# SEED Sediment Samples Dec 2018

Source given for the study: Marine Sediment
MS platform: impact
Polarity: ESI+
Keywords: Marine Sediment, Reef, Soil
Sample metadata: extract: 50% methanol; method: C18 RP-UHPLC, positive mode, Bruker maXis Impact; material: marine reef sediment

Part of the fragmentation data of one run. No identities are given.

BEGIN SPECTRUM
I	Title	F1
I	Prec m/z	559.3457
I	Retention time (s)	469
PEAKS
<89.0612, 6>
<95.0854, 6>
<133.0880, 6>
<307.2625, 36>
<308.2677, 7>
<559.3448, 999>
END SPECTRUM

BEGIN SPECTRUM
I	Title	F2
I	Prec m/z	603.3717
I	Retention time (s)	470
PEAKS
<95.0867, 21>
<200.9540, 72>
<216.9218, 33>
<307.2656, 39>
<537.3348, 158>
<537.8362, 156>
<538.3361, 61>
<559.3491, 23>
<603.3701, 999>
END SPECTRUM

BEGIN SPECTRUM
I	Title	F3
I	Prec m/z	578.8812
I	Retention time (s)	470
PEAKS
<133.0846, 151>
<190.9221, 230>
<307.2648, 999>
<537.3282, 160>
<575.4036, 212>
<576.4211, 183>
END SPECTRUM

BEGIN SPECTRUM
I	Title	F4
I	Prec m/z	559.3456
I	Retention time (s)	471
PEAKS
<89.0603, 10>
<90.9785, 9>
<95.0865, 13>
<123.1160, 10>
<137.1329, 7>
<158.9657, 13>
<218.9159, 7>
<226.9487, 17>
<307.2641, 20>
<437.2398, 8>
<493.2970, 11>
<493.8014, 10>
<559.3456, 999>
END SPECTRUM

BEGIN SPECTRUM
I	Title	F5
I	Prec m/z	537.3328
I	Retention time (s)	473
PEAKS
<90.9770, 57>
<128.9545, 38>
<200.9525, 140>
<206.9027, 28>
<221.1384, 32>
<397.2061, 29>
<471.2983, 36>
<537.3320, 999>
END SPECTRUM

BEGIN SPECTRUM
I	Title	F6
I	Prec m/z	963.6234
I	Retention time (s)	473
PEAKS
<133.0867, 6>
<307.2635, 13>
<308.2663, 8>
<963.6231, 999>
END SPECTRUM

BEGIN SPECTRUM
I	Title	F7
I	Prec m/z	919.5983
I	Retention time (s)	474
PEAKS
<307.2646, 9>
<308.2690, 6>
<919.5972, 999>
END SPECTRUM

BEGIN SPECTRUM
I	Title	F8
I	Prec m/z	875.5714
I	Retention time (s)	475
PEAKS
<307.2636, 5>
<875.5710, 999>
END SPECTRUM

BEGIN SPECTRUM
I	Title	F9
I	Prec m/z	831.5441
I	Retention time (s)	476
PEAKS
<831.5446, 999>
END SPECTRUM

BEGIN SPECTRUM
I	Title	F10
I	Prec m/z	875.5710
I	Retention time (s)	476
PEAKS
<307.2657, 8>
<875.5714, 999>
END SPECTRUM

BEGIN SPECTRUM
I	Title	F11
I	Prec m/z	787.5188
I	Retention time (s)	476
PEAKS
<787.5183, 999>
END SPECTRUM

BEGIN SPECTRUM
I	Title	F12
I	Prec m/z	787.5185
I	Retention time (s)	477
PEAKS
<787.5184, 999>
END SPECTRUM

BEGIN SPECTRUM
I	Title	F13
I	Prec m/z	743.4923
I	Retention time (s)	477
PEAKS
<743.4920, 999>
END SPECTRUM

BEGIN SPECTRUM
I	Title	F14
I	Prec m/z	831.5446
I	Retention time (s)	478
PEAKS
<200.9517, 21>
<216.9250, 16>
<226.9516, 44>
<352.9101, 12>
<420.8913, 11>
<699.4662, 8>
<829.5238, 10>
<831.5449, 999>
END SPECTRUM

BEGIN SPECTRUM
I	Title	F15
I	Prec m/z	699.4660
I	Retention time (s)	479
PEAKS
<699.4658, 999>
END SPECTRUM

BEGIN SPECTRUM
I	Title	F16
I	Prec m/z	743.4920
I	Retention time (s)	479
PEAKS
<200.9531, 9>
<743.4921, 999>
END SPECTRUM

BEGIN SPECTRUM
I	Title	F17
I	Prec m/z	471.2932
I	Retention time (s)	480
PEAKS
<200.9523, 153>
<471.2921, 999>
END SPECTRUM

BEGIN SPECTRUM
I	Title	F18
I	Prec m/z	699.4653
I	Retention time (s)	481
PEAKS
<226.9490, 17>
<419.2318, 5>
<699.4653, 999>
END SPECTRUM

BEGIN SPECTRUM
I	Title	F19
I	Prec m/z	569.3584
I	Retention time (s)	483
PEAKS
<567.3870, 999>
<569.3591, 282>
END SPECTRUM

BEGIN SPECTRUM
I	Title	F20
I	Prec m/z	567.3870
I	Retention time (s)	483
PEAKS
<158.9622, 10>
<226.9521, 8>
<283.2652, 19>
<287.1460, 7>
<567.3864, 999>
END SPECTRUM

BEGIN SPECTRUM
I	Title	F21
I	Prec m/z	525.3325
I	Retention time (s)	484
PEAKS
<283.2638, 72>
<523.3607, 999>
<525.3321, 658>
END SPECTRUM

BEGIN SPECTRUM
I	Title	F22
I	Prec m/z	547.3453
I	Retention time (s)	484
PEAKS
<283.2627, 74>
<284.2664, 18>
<307.2574, 16>
<308.2654, 11>
<479.3349, 9>
<544.3304, 11>
<545.3998, 8>
<547.3458, 999>
END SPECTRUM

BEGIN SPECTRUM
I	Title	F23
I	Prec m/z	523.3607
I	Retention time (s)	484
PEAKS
<243.1221, 6>
<283.2650, 124>
<284.2662, 27>
<285.2698, 7>
<523.3602, 999>
END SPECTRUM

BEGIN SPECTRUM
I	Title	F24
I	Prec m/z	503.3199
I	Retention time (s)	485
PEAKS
<89.0596, 8>
<95.0870, 7>
<128.9530, 5>
<283.2641, 91>
<284.2675, 29>
<503.3194, 999>
END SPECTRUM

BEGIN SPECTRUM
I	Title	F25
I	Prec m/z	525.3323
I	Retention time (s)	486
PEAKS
<283.2627, 101>
<284.2690, 32>
<523.3621, 368>
<525.3314, 999>
END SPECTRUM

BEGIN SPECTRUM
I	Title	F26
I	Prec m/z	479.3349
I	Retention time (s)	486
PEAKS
<89.0588, 97>
<216.9266, 82>
<283.2636, 999>
<284.2659, 156>
<479.3331, 757>
END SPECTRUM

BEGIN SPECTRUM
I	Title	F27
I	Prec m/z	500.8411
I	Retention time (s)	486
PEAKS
<90.9769, 603>
<158.9641, 364>
<226.9516, 468>
<283.2659, 999>
<284.2696, 325>
END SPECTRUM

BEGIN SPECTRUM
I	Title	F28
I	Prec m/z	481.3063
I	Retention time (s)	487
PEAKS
<80.9477, 34>
<90.9773, 13>
<283.2629, 61>
<284.2652, 21>
<479.3354, 39>
<481.3063, 999>
END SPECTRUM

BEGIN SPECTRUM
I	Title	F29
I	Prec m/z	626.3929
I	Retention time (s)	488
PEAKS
<158.9640, 23>
<200.9553, 18>
<216.9216, 29>
<226.9517, 18>
<238.9285, 24>
<309.2738, 52>
<540.0098, 19>
<541.0125, 91>
<622.0278, 28>
<623.0317, 582>
<624.0321, 132>
<626.3910, 999>
END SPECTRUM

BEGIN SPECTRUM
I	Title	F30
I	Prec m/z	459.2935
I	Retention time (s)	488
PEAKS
<283.2647, 79>
<459.2936, 999>
END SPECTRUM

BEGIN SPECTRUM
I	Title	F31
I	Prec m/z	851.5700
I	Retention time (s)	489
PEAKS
<283.2612, 7>
<284.2677, 6>
<851.5706, 999>
END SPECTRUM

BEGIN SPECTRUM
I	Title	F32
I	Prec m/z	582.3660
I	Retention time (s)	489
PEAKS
<133.0840, 6>
<309.2783, 51>
<310.2854, 10>
<582.3653, 999>
END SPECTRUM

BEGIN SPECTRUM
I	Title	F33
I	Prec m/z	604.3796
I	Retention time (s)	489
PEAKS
<64.9794, 42>
<89.0577, 38>
<200.9531, 146>
<206.8962, 31>
<216.9213, 59>
<226.9500, 51>
<307.2702, 51>
<309.2825, 33>
<604.3804, 999>
END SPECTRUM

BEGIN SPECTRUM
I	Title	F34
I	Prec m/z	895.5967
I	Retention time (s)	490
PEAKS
<90.9772, 41>
<226.9506, 155>
<352.9136, 31>
<362.9247, 51>
<420.8835, 39>
<763.5231, 27>
<807.5596, 37>
<895.5947, 999>
END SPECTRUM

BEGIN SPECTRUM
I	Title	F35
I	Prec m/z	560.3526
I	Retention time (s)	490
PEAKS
<309.2791, 49>
<310.2836, 12>
<560.3530, 999>
END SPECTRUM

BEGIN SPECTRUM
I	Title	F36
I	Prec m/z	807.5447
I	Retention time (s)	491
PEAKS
<283.2641, 5>
<807.5439, 999>
END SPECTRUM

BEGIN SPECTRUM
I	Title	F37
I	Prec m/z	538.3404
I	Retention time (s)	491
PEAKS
<200.9525, 13>
<309.2788, 61>
<310.2827, 14>
<538.3396, 999>
END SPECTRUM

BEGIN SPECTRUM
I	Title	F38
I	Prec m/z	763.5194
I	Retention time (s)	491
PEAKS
<763.5181, 999>
END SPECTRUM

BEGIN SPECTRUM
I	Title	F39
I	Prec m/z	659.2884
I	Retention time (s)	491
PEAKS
<135.0031, 48>
<158.9647, 76>
<190.9227, 50>
<200.9501, 109>
<226.9489, 46>
<612.0313, 46>
<641.3836, 50>
<659.2872, 999>
END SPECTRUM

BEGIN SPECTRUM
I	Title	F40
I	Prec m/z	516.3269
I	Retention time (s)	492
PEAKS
<133.0848, 7>
<309.2783, 68>
<310.2830, 15>
<516.3263, 999>
END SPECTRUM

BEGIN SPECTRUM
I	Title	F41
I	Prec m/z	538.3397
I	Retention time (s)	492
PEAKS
<64.9781, 7>
<90.9760, 6>
<200.9520, 64>
<309.2795, 45>
<310.2756, 13>
<536.3192, 6>
<538.3395, 999>
END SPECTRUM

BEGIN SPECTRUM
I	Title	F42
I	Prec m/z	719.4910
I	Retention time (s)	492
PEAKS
<719.4919, 999>
END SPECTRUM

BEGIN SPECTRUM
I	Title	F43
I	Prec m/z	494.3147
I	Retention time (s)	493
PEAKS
<121.1007, 6>
<158.9642, 6>
<309.2790, 52>
<310.2839, 8>
<494.3126, 999>
END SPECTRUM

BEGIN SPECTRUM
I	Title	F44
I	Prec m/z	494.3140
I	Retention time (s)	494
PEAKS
<93.0704, 5>
<121.1002, 6>
<309.2802, 43>
<310.2813, 13>
<494.3134, 999>
END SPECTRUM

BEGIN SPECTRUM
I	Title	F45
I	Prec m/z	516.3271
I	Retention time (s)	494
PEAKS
<128.9528, 36>
<309.2779, 59>
<516.3274, 999>
END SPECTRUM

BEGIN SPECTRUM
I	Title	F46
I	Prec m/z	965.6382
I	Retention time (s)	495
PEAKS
<140.0679, 8>
<158.9638, 12>
<200.9515, 7>
<226.9492, 19>
<309.2790, 10>
<310.2802, 15>
<352.9163, 7>
<488.8766, 5>
<692.8516, 5>
<963.6087, 6>
<965.6392, 999>
END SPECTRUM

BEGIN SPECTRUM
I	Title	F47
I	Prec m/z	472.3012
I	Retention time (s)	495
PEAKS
<200.9535, 190>
<309.2771, 66>
<472.3013, 999>
END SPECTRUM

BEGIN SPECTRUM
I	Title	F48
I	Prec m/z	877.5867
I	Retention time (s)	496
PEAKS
<309.2785, 7>
<310.2836, 6>
<877.5871, 999>
END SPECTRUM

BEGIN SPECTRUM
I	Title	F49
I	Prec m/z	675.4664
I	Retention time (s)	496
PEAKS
<90.9790, 32>
<158.9663, 33>
<200.9518, 393>
<216.9230, 104>
<226.9511, 87>
<336.9289, 107>
<404.9101, 34>
<642.4142, 40>
<672.4349, 255>
<672.9322, 243>
<673.4407, 119>
<675.4666, 999>
END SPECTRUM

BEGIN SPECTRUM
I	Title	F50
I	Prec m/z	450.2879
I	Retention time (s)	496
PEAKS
<450.2848, 999>
END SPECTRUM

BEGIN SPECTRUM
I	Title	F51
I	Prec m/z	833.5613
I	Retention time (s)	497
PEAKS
<309.2782, 6>
<833.5609, 999>
END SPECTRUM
